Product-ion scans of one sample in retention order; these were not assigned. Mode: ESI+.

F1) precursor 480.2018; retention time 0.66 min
m/z | int
120.0780 | 39
149.0638 | 5
166.0846 | 100
167.0893 | 9
206.0127 | 3
267.1633 | 4
279.0761 | 4
313.0598 | 4
320.0036 | 3
332.9633 | 3
337.1057 | 12

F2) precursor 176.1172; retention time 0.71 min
m/z | int
95.0566 | 12
115.0724 | 9
116.0671 | 4
133.0683 | 4
149.0129 | 6
157.0887 | 5
158.0544 | 4
159.0777 | 4
167.0232 | 4
176.1168 | 100

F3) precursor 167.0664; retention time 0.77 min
m/z | int
81.0604 | 3
84.9537 | 19
113.0940 | 6
120.0786 | 9
122.0623 | 3
125.9848 | 14
126.9455 | 5
126.9939 | 3
128.9672 | 6
129.0293 | 3
149.0939 | 4
159.0275 | 3
163.0215 | 4
167.0660 | 100

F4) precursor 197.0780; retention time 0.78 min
m/z | int
104.9616 | 6
109.0943 | 6
111.9570 | 6
126.9559 | 9
133.0968 | 5
137.0559 | 12
138.9499 | 6
151.0330 | 11
154.9470 | 6
154.9742 | 6
156.9665 | 8
165.9832 | 6
167.0748 | 5
172.9821 | 6
174.9611 | 7
174.9880 | 6
177.0390 | 8
180.1042 | 6
197.0789 | 100

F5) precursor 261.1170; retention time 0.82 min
m/z | int
104.9507 | 23
118.0907 | 22
130.0543 | 29
143.0869 | 42
144.1040 | 28
155.0818 | 33
157.9738 | 27
165.0543 | 27
171.1168 | 44
192.0745 | 38
197.1284 | 40
200.0522 | 23
202.0717 | 37
203.0660 | 24
206.9953 | 27
219.0524 | 41
223.0489 | 29
226.9381 | 46
233.0449 | 33
233.0730 | 36
242.1360 | 33
243.1326 | 100

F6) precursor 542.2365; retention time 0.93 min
m/z | int
228.1174 | 11
233.0820 | 3
337.1050 | 100
338.1070 | 16
340.1118 | 4

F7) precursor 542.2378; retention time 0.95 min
m/z | int
181.0422 | 3
206.1307 | 4
207.1404 | 3
228.1233 | 17
337.1060 | 100
338.1041 | 25
443.5323 | 3
452.5239 | 3
494.9762 | 4

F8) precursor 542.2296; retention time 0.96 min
m/z | int
111.0031 | 6
169.0161 | 4
228.1207 | 24
229.1192 | 5
233.0780 | 5
242.0614 | 3
323.0019 | 3
335.9395 | 3
337.1046 | 100
338.1086 | 33
339.1242 | 10
353.0954 | 3
362.0547 | 3
392.0116 | 4
422.9930 | 3
427.3327 | 4
443.0476 | 4
516.3322 | 3
539.2836 | 3

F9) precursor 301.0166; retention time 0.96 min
m/z | int
159.0752 | 3
185.0789 | 4
186.0877 | 50
204.0280 | 8
206.1355 | 3
213.1569 | 5
216.0821 | 3
218.8658 | 4
221.0123 | 3
221.0571 | 100
222.0585 | 15
223.0571 | 21
240.0855 | 3
249.1039 | 3
249.1996 | 4
253.0708 | 3
256.9960 | 4
288.0590 | 4
301.0156 | 6

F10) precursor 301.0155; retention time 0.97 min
m/z | int
185.0787 | 5
186.0900 | 20
187.0869 | 5
221.0578 | 100
222.0629 | 19
223.0567 | 16
223.0857 | 3
224.0587 | 3
301.0185 | 18

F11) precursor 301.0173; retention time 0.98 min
m/z | int
157.0866 | 16
185.0826 | 3
186.0896 | 26
187.0887 | 4
204.0331 | 6
205.0360 | 3
221.0589 | 100
222.0625 | 11
223.0598 | 11
301.0193 | 14

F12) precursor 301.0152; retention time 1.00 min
m/z | int
130.9955 | 4
157.0819 | 25
158.0845 | 4
185.0789 | 8
186.0904 | 29
187.0985 | 6
204.0277 | 6
221.0584 | 100
222.0601 | 18
223.0561 | 34
249.0041 | 4
287.0905 | 3
301.0186 | 20

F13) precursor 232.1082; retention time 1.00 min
m/z | int
81.0407 | 34
85.0577 | 31
111.0955 | 24
118.0780 | 38
128.0609 | 27
129.9724 | 34
130.0514 | 23
149.9591 | 38
167.9825 | 24
168.0717 | 43
172.9376 | 36
188.1190 | 100
189.0456 | 31
189.1263 | 66
190.9977 | 45
202.8956 | 28
203.0594 | 24
207.9746 | 32
209.9274 | 32
209.9814 | 41
227.0028 | 38
229.0475 | 22

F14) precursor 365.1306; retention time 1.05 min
m/z | int
157.0820 | 18
187.0639 | 19
191.0422 | 29
219.0507 | 20
221.1200 | 20
229.0156 | 22
230.9985 | 21
233.0790 | 100
249.0907 | 25
261.1108 | 20
262.1092 | 30
269.0816 | 25
271.9843 | 25
295.9072 | 23
301.0670 | 19
305.1043 | 29
346.1067 | 27

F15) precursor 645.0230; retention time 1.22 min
m/z | int
337.1060 | 39
368.9695 | 63
384.7652 | 46
386.9678 | 44
401.1104 | 100
408.6535 | 76
410.9226 | 49
440.8926 | 51
441.2852 | 59
443.1135 | 61
459.5623 | 56
465.9780 | 44
474.1238 | 71
475.0318 | 46
481.4289 | 56
488.8507 | 68
517.7166 | 68
522.5651 | 54
550.1597 | 54
602.0220 | 39
627.9705 | 49
633.9126 | 56

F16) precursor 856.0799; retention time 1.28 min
m/z | int
225.1126 | 4
233.0761 | 64
235.0584 | 100
236.0298 | 7
236.0674 | 11
380.0426 | 5
428.9949 | 5
496.2159 | 5
543.9963 | 4
546.8066 | 4
573.5429 | 5
593.0475 | 5
618.7324 | 4
622.5323 | 9
628.8997 | 8
629.0493 | 6
644.0093 | 51
645.0076 | 16
673.4481 | 6
699.4400 | 6
781.1929 | 4
831.3639 | 6

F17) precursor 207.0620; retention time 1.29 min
m/z | int
120.9477 | 6
138.9835 | 8
149.0128 | 11
153.9516 | 6
160.9932 | 8
163.0536 | 6
165.0518 | 11
180.0961 | 6
190.0833 | 7
191.0456 | 7
207.0616 | 100

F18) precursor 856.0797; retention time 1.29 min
m/z | int
232.0513 | 5
233.0775 | 48
234.0834 | 16
235.0569 | 100
236.0588 | 10
353.1288 | 5
423.5172 | 5
461.5161 | 5
475.1669 | 6
491.0075 | 7
497.9875 | 7
507.9709 | 5
543.0116 | 6
546.5738 | 7
581.3432 | 7
644.0092 | 32
646.7532 | 5
676.3711 | 6
679.7205 | 5
725.8964 | 6
731.4860 | 5
767.0359 | 6

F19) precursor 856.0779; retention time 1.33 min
m/z | int
232.0499 | 4
233.0800 | 15
234.0762 | 4
234.0930 | 5
235.0581 | 100
235.9831 | 3
236.0580 | 19
261.1032 | 4
268.1718 | 4
383.9834 | 3
510.0246 | 4
581.2268 | 5
622.0366 | 4
634.9333 | 4
644.0109 | 68
645.0178 | 11
662.0828 | 4
662.4624 | 4
666.0162 | 4
680.0681 | 4
700.8978 | 5
854.3745 | 4

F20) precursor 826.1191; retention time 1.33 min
m/z | int
188.0696 | 14
205.0944 | 12
558.0098 | 3
622.0289 | 100
623.0373 | 17
644.0156 | 4

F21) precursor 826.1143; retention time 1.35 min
m/z | int
188.0477 | 3
188.0710 | 13
189.0697 | 5
205.0955 | 17
622.0285 | 100
623.0286 | 16

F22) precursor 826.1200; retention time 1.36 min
m/z | int
188.0695 | 8
205.0958 | 20
540.0077 | 4
622.0280 | 100
623.0320 | 15

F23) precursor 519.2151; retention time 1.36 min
m/z | int
146.0564 | 8
159.0887 | 4
171.0536 | 5
188.0693 | 47
189.0723 | 10
205.0955 | 100
206.1100 | 7
250.9148 | 5
305.1339 | 4
313.0152 | 4
337.0778 | 4
342.9159 | 4
343.9688 | 8
372.9559 | 4
416.9492 | 4
429.0664 | 5
430.9508 | 4
436.5370 | 5
440.0923 | 4
444.1092 | 4
452.1204 | 5
470.0717 | 6

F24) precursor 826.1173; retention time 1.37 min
m/z | int
188.0678 | 16
189.0701 | 3
205.0966 | 38
206.1017 | 3
622.0305 | 100
623.0360 | 13
623.0975 | 3

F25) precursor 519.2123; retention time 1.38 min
m/z | int
146.0563 | 6
188.0672 | 56
189.0683 | 14
201.1122 | 6
205.0956 | 100
206.1008 | 16
207.0615 | 7
243.0870 | 6
258.8553 | 6
261.1064 | 8
279.0875 | 9
337.1060 | 22
360.0570 | 6
365.1353 | 6
400.7748 | 6
401.9618 | 11
404.3893 | 7
412.9273 | 6
443.0826 | 6
462.8695 | 6
472.8276 | 7
501.2252 | 6

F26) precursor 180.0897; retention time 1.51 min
m/z | int
97.0966 | 6
125.0910 | 5
134.1065 | 6
139.9603 | 5
142.0516 | 6
143.1021 | 14
144.0507 | 9
145.0689 | 6
150.0816 | 8
155.0330 | 9
157.9810 | 6
159.0571 | 7
162.0650 | 10
166.0731 | 11
170.9646 | 9
170.9851 | 6
171.0831 | 98
175.0260 | 5
180.0908 | 100

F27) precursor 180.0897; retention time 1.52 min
m/z | int
109.0381 | 3
118.0409 | 4
125.0922 | 4
143.1042 | 10
153.0724 | 4
162.0789 | 11
171.0849 | 100
176.9822 | 5
180.0901 | 35

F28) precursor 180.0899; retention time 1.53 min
m/z | int
84.9554 | 3
88.9481 | 4
125.0955 | 8
143.1053 | 4
151.0717 | 8
159.0905 | 3
161.0616 | 5
162.0744 | 13
170.0786 | 3
171.0841 | 100
180.0901 | 63

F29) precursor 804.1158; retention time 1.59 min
m/z | int
183.0975 | 100
184.1016 | 17
514.3709 | 3
561.0185 | 3
622.0486 | 4
643.8494 | 3
644.0134 | 13

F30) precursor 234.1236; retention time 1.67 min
m/z | int
102.9670 | 22
145.0243 | 15
164.9180 | 18
171.9816 | 18
172.0091 | 17
177.0078 | 13
187.9742 | 11
189.1247 | 10
190.1000 | 14
190.1297 | 100
212.9084 | 16
215.1438 | 15
224.0645 | 17
229.0393 | 15
234.1250 | 13

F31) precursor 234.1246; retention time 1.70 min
m/z | int
95.0566 | 15
103.0352 | 23
113.9605 | 25
146.0921 | 15
174.9797 | 25
190.1322 | 100
191.1270 | 16
192.9972 | 16
193.9299 | 14
209.0299 | 14
216.9916 | 16
217.0796 | 19
234.1262 | 17

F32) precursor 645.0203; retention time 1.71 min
m/z | int
170.0488 | 84
171.1002 | 69
217.0733 | 69
279.0076 | 66
398.9214 | 69
452.9377 | 88
471.1164 | 59
474.9342 | 50
506.3901 | 100
523.9856 | 69
526.1094 | 72
542.4400 | 78
542.9455 | 66
558.8683 | 63
606.9530 | 72

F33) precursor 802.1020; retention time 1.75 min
m/z | int
175.0279 | 4
181.0821 | 100
182.0848 | 8
183.0613 | 7
183.0950 | 28
222.1092 | 4
283.1243 | 4
359.0069 | 4
359.1367 | 4
408.7265 | 4
471.0124 | 5
489.1552 | 4
491.8454 | 4
558.0878 | 5
596.0044 | 5
618.5337 | 4
622.0038 | 6
626.9444 | 6
637.1695 | 5
644.0123 | 13
675.8969 | 7
712.2286 | 4

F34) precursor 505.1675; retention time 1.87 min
m/z | int
151.0367 | 10
182.9677 | 9
232.0702 | 8
241.0745 | 6
252.0786 | 8
268.9600 | 6
302.9622 | 8
313.0628 | 9
319.8896 | 6
329.4084 | 8
330.9706 | 9
337.1082 | 15
342.0436 | 7
344.1296 | 10
348.0692 | 9
375.0521 | 6
385.1263 | 8
418.1089 | 7
438.7827 | 9
448.4119 | 10
498.2736 | 7
505.1658 | 100

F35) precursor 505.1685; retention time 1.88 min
m/z | int
122.0571 | 4
130.9997 | 6
163.0708 | 4
270.1505 | 7
283.0463 | 4
284.0003 | 4
327.0715 | 6
337.1028 | 11
338.1082 | 4
342.0930 | 8
351.9705 | 5
353.1191 | 6
360.0141 | 5
369.0220 | 7
388.9866 | 4
409.0876 | 4
434.0017 | 5
440.3628 | 4
460.9948 | 4
500.2030 | 9
503.1606 | 5
505.1656 | 100

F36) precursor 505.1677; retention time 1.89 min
m/z | int
87.0378 | 7
175.0366 | 6
248.1477 | 7
308.0891 | 6
316.1325 | 4
317.0562 | 6
323.1497 | 9
331.2239 | 7
335.0035 | 4
337.1041 | 5
340.1117 | 9
347.0089 | 8
353.1209 | 5
356.0309 | 5
361.0442 | 4
371.0697 | 6
403.4402 | 5
428.0599 | 5
465.9530 | 8
486.2037 | 4
503.3259 | 5
505.1658 | 100

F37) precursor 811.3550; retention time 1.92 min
m/z | int
258.1050 | 12
297.1221 | 6
406.4519 | 8
451.5380 | 10
455.1862 | 7
471.9744 | 7
480.5720 | 6
536.2465 | 15
537.4037 | 8
546.4382 | 7
568.4332 | 7
582.8893 | 6
599.0353 | 6
607.2614 | 8
624.7938 | 8
624.9905 | 7
653.5636 | 8
658.0124 | 7
665.2826 | 9
793.3449 | 10
794.3474 | 11
811.3611 | 100

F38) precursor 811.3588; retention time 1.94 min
m/z | int
195.1006 | 5
230.1385 | 4
263.1306 | 5
449.9661 | 4
451.5351 | 11
508.2407 | 5
519.2600 | 4
536.2494 | 11
537.2394 | 6
538.2592 | 4
551.0028 | 3
569.5527 | 4
588.1703 | 3
637.2977 | 4
642.5052 | 4
656.4490 | 4
665.2880 | 7
675.4691 | 4
711.7933 | 4
740.8733 | 5
793.3408 | 4
811.3524 | 100

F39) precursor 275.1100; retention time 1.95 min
m/z | int
99.0732 | 3
111.0589 | 3
130.0609 | 4
132.0401 | 4
143.0637 | 3
166.0827 | 3
174.0166 | 3
189.0736 | 4
195.9099 | 2
198.1295 | 2
203.8711 | 3
217.1042 | 5
233.9801 | 3
245.1220 | 5
246.0576 | 2
247.0880 | 3
253.0378 | 3
257.9913 | 4
258.1100 | 4
259.0315 | 3
259.1037 | 3
275.1098 | 100

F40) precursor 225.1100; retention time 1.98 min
m/z | int
136.9309 | 5
143.0867 | 3
148.0393 | 4
149.0553 | 4
149.1301 | 4
163.1491 | 4
164.9843 | 4
182.9594 | 2
182.9775 | 2
183.1126 | 5
196.9584 | 5
200.9657 | 6
207.1006 | 12
212.9766 | 5
215.0619 | 4
225.1101 | 100

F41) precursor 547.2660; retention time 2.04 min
m/z | int
211.1000 | 7
216.1342 | 10
219.9673 | 6
233.0756 | 9
263.0830 | 7
277.1260 | 7
337.1025 | 100
338.1119 | 26
394.9277 | 7
406.9957 | 6
412.3787 | 7
414.0276 | 8
443.1766 | 6
462.0078 | 6
482.7729 | 6
483.7824 | 6
509.2527 | 6
524.6389 | 6
538.7541 | 7
539.2623 | 18
545.1622 | 10
547.2690 | 15

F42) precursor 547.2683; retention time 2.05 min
m/z | int
156.0694 | 6
159.1121 | 7
179.0660 | 7
233.0754 | 12
266.1599 | 7
337.1067 | 100
338.1113 | 22
339.0559 | 8
339.1086 | 10
366.0232 | 8
395.4039 | 7
399.8845 | 7
404.1079 | 7
432.1050 | 8
453.0792 | 7
500.0458 | 8
516.7932 | 7
526.0414 | 8
526.2719 | 9
544.1771 | 10
545.2208 | 7
547.2714 | 40

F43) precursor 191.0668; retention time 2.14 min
m/z | int
105.9594 | 4
118.0801 | 4
118.0930 | 5
125.0847 | 3
133.1023 | 4
144.1007 | 100
145.1045 | 9
172.0933 | 11
191.0661 | 32

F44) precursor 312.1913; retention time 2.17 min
m/z | int
84.9543 | 3
91.0478 | 3
133.0334 | 3
149.0569 | 29
150.0609 | 5
183.9745 | 3
208.9726 | 3
210.0968 | 5
219.9627 | 4
238.9976 | 4
248.1715 | 6
250.1923 | 3
251.1732 | 3
266.1876 | 10
273.0693 | 6
277.1524 | 3
291.0507 | 4
293.1534 | 6
294.2058 | 4
297.1660 | 4
302.0693 | 5
312.1931 | 100

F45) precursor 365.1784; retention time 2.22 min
m/z | int
124.0268 | 4
159.0670 | 3
165.0895 | 3
181.0642 | 3
198.0107 | 3
231.0962 | 4
237.0914 | 3
261.0783 | 3
281.0977 | 3
291.0780 | 3
293.0940 | 4
296.1040 | 4
301.1568 | 3
314.9747 | 3
322.2179 | 4
324.2018 | 9
326.1382 | 3
347.1695 | 25
348.1742 | 5
349.1252 | 8
363.1900 | 4
365.1790 | 100

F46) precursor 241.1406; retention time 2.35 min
m/z | int
86.0909 | 10
113.0490 | 3
123.1249 | 4
126.0513 | 22
132.0978 | 32
134.0951 | 4
143.9961 | 3
151.0727 | 3
155.0834 | 3
157.0148 | 3
195.0988 | 3
195.1529 | 4
197.1284 | 9
204.0580 | 3
207.1304 | 4
208.9800 | 4
213.0059 | 3
221.0882 | 4
223.1328 | 3
224.0659 | 4
238.1257 | 6
241.1410 | 100

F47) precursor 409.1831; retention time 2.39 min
m/z | int
163.0739 | 2
172.0562 | 2
192.0486 | 2
234.9819 | 2
243.0969 | 2
250.0695 | 4
266.1873 | 3
267.0564 | 2
268.0856 | 3
297.1242 | 2
320.1455 | 2
326.0851 | 2
349.1844 | 6
350.1456 | 2
350.1823 | 2
386.8902 | 2
407.1910 | 49
407.2623 | 3
409.1833 | 100

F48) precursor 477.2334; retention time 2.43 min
m/z | int
89.0562 | 6
157.0846 | 6
160.0747 | 6
168.1035 | 6
174.0880 | 7
187.0468 | 8
207.1355 | 7
209.0779 | 11
209.1558 | 8
231.1081 | 6
246.9090 | 6
261.1118 | 6
265.1028 | 6
265.1434 | 10
271.0424 | 13
279.1161 | 8
283.1380 | 7
316.0566 | 6
327.0517 | 6
334.1762 | 8
429.5250 | 7
477.2293 | 100

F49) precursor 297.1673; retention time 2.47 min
m/z | int
107.0451 | 6
109.0255 | 7
113.0955 | 7
118.9378 | 6
131.0526 | 6
155.0713 | 6
165.0812 | 8
167.0343 | 8
187.0079 | 8
195.0472 | 6
197.0117 | 6
203.1430 | 6
223.1051 | 8
254.1536 | 8
266.1552 | 7
277.1162 | 6
278.1104 | 7
279.0429 | 8
279.1188 | 11
295.1224 | 6
295.1487 | 12
297.1670 | 100

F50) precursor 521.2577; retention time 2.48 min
m/z | int
116.0717 | 4
129.0945 | 4
193.0477 | 4
197.1196 | 4
263.0899 | 6
265.1117 | 5
267.1636 | 7
271.1201 | 5
277.1216 | 6
279.1245 | 10
281.1318 | 8
283.1603 | 11
294.0867 | 3
313.1714 | 4
337.1036 | 6
422.1370 | 3
430.1569 | 3
457.7750 | 4
467.7128 | 4
470.2793 | 3
519.1453 | 4
521.2567 | 100

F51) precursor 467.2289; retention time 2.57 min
m/z | int
154.1278 | 2
223.0931 | 2
225.1026 | 3
225.7413 | 2
245.0880 | 2
251.1193 | 2
265.0826 | 2
265.1393 | 9
267.1555 | 11
282.0868 | 2
291.1127 | 3
317.1262 | 2
333.1433 | 2
371.2385 | 2
377.1541 | 3
380.1909 | 2
403.1068 | 3
417.1999 | 2
449.2159 | 3
464.2335 | 3
465.2022 | 3
467.2291 | 100

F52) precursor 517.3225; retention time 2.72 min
m/z | int
89.0560 | 27
90.0587 | 18
103.0712 | 100
131.0631 | 11
133.0823 | 89
134.0883 | 14
147.0999 | 94
177.1126 | 85
183.1373 | 11
191.1272 | 24
205.0841 | 17
211.0879 | 40
212.0969 | 16
267.1546 | 78
269.0814 | 12
279.1169 | 16
285.1335 | 17
306.0923 | 12
360.0199 | 13
360.1866 | 13
395.9899 | 11
517.3239 | 80

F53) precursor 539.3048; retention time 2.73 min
m/z | int
212.1113 | 1
213.1129 | 1
267.1562 | 21
268.1578 | 3
269.1623 | 3
277.1109 | 1
277.1417 | 1
292.1193 | 1
293.1363 | 6
295.1589 | 3
296.1518 | 2
297.1711 | 1
299.1411 | 2
318.1718 | 1
329.0890 | 1
408.1723 | 1
409.1492 | 1
532.1334 | 1
537.1899 | 2
537.2236 | 1
537.3024 | 2
539.3033 | 100

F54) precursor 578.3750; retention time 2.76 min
m/z | int
89.0562 | 10
103.0715 | 11
133.0839 | 28
147.0995 | 18
177.1068 | 8
191.1242 | 5
221.1396 | 7
263.1268 | 5
265.1458 | 7
267.1573 | 40
297.1341 | 5
323.1895 | 5
337.1063 | 15
337.1708 | 5
365.1369 | 8
445.1795 | 8
517.1852 | 4
561.3454 | 25
562.3478 | 10
575.2122 | 18
576.2121 | 13
578.3749 | 100

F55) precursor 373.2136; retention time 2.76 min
m/z | int
109.0599 | 3
109.0975 | 15
119.0809 | 7
133.0972 | 4
135.1132 | 32
144.0762 | 4
145.0488 | 4
151.1457 | 5
175.1465 | 17
176.1494 | 3
179.0669 | 3
193.1581 | 35
194.1613 | 5
211.1684 | 100
212.1679 | 7

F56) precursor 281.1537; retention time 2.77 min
m/z | int
107.0462 | 100
108.0451 | 7
121.0622 | 11
129.0532 | 8
133.0622 | 50
140.1051 | 5
147.0795 | 45
148.0826 | 8
158.9955 | 8
161.0934 | 10
165.0902 | 5
174.9694 | 5
185.0448 | 22
187.1106 | 75
188.0655 | 5
207.0336 | 14
220.1053 | 7
229.1636 | 5
246.1645 | 6
268.0978 | 60
270.0876 | 8
281.1563 | 69

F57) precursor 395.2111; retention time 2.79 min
m/z | int
89.0543 | 69
103.0749 | 16
133.0842 | 60
144.0739 | 78
166.0861 | 19
175.0963 | 23
188.1032 | 56
207.0672 | 15
209.0871 | 18
210.1161 | 17
211.0924 | 100
227.0543 | 14
245.0710 | 23
247.1347 | 16
263.0736 | 23
292.1525 | 14
300.1447 | 22
335.1948 | 18
384.7301 | 16
393.1512 | 24
393.1923 | 88
393.2399 | 17

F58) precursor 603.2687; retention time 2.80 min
m/z | int
89.0557 | 5
103.0723 | 4
133.0829 | 5
147.0984 | 3
177.1116 | 4
227.0585 | 7
245.0692 | 11
263.0804 | 10
291.1192 | 4
415.1640 | 100
416.1681 | 19
417.1651 | 5

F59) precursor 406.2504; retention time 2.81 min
m/z | int
80.0490 | 17
85.0612 | 6
89.0554 | 80
102.0637 | 31
124.0787 | 21
127.0688 | 6
133.0830 | 100
146.0931 | 11
147.0945 | 7
155.0950 | 32
164.1045 | 7
177.1120 | 57
178.1109 | 6
181.0459 | 7
199.1261 | 9
221.1373 | 15
222.1399 | 7
247.0654 | 7
322.1486 | 6
333.1588 | 7
390.1743 | 6
391.1991 | 7

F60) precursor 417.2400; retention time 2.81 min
m/z | int
89.0568 | 39
125.0548 | 19
133.0843 | 77
144.0747 | 100
155.0658 | 12
166.0877 | 82
175.0889 | 18
177.1119 | 60
178.1167 | 15
180.1098 | 13
188.1055 | 17
210.1167 | 29
232.1422 | 12
254.1414 | 16
261.1337 | 13
264.0883 | 14
266.1084 | 12
371.1601 | 12
384.1502 | 13
401.1562 | 15
415.1022 | 22
415.1692 | 33

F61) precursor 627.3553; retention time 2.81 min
m/z | int
129.0623 | 1
131.0839 | 1
193.0940 | 1
232.0779 | 1
233.0764 | 1
265.1383 | 2
267.1605 | 1
283.1614 | 2
306.1825 | 2
311.1815 | 2
341.2049 | 2
349.1731 | 2
353.1685 | 2
403.1399 | 1
415.1485 | 2
432.1320 | 1
433.2263 | 2
624.0349 | 21
625.0401 | 4
625.2291 | 3
625.3162 | 4
627.3558 | 100

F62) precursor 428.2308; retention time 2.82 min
m/z | int
99.0757 | 1
131.0698 | 2
133.0818 | 2
144.0766 | 3
177.1115 | 2
194.0811 | 2
195.1224 | 2
210.1155 | 2
222.0856 | 2
231.1837 | 2
263.0910 | 1
276.1390 | 1
281.1600 | 2
306.1193 | 2
325.1122 | 2
355.1676 | 3
425.2316 | 2
425.7216 | 8
426.1764 | 2
426.2162 | 4
426.2418 | 3
428.2307 | 100

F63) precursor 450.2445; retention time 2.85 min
m/z | int
80.0509 | 4
89.0559 | 5
124.0775 | 2
133.0820 | 5
155.0989 | 4
177.1129 | 7
181.0844 | 2
188.0983 | 3
199.1266 | 2
210.1162 | 2
221.1398 | 2
254.1366 | 2
265.1442 | 2
267.1594 | 2
275.1202 | 2
303.1209 | 2
353.0679 | 2
365.0047 | 2
433.2068 | 4
447.2291 | 4
447.7356 | 4
450.2453 | 100

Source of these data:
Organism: Homo sapiens
Acquired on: maXis
Material: skin
Clinical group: healthy
Dataset: DrugMetabolism
